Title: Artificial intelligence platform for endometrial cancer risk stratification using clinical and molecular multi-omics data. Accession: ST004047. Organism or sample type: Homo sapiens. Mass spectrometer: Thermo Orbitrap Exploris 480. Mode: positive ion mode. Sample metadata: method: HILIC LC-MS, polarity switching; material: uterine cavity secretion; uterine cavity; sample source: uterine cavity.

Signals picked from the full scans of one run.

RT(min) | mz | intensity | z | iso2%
4.16 | 533.344 | 5.8e5 | - | -
4.16 | 513.419 | 5.7e5 | - | -
4.17 | 191.049 | 5.4e6 | 1 | 4
4.18 | 907.564 | 5.2e6 | 2 | -
4.18 | 611.054 | 4.3e6 | 3 | -
4.18 | 738.449 | 1.4e6 | 2 | -
4.18 | 918.028 | 1.1e6 | 2 | -
4.18 | 87.092 | 6.9e5 | - | -
4.19 | 625.729 | 3.8e6 | 3 | -
4.19 | 146.027 | 2.3e6 | - | -
4.19 | 760.462 | 1.1e6 | 2 | -
4.19 | 940.041 | 9.0e5 | 2 | -
4.19 | 345.144 | 7.1e5 | 1 | -
4.20 | 929.577 | 3.8e6 | 2 | -
4.20 | 626.367 | 1.0e6 | 1 | -
4.20 | 626.732 | 8.6e5 | - | -
4.20 | 666.360 | 7.5e5 | 1 | -
4.20 | 610.342 | 6.3e5 | - | -
4.21 | 258.171 | 6.6e6 | 1 | -
4.21 | 644.378 | 2.4e6 | 1 | -
4.21 | 626.399 | 2.3e6 | - | -
4.21 | 642.362 | 1.3e6 | 1 | -
4.21 | 283.116 | 9.6e5 | - | -
4.21 | 664.346 | 7.7e5 | 1 | -
4.21 | 641.408 | 6.9e5 | - | -
4.21 | 266.115 | 6.3e5 | - | -
4.22 | 951.590 | 3.1e6 | 2 | -
4.22 | 120.102 | 1.3e6 | - | -
4.22 | 128.082 | 8.0e5 | - | -
4.22 | 624.351 | 6.1e5 | - | -
4.22 | 414.301 | 5.5e5 | - | -
4.23 | 640.405 | 3.0e6 | 3 | -
4.23 | 541.422 | 2.6e6 | 1 | -
4.23 | 158.154 | 1.1e6 | - | -
4.23 | 782.476 | 1.1e6 | 2 | -
4.24 | 619.164 | 6.6e6 | 1 | 10
4.24 | 340.143 | 4.4e6 | 1 | -
4.24 | 362.125 | 3.2e6 | 1 | -
4.24 | 973.604 | 2.0e6 | 2 | -
4.24 | 367.281 | 1.3e6 | - | -
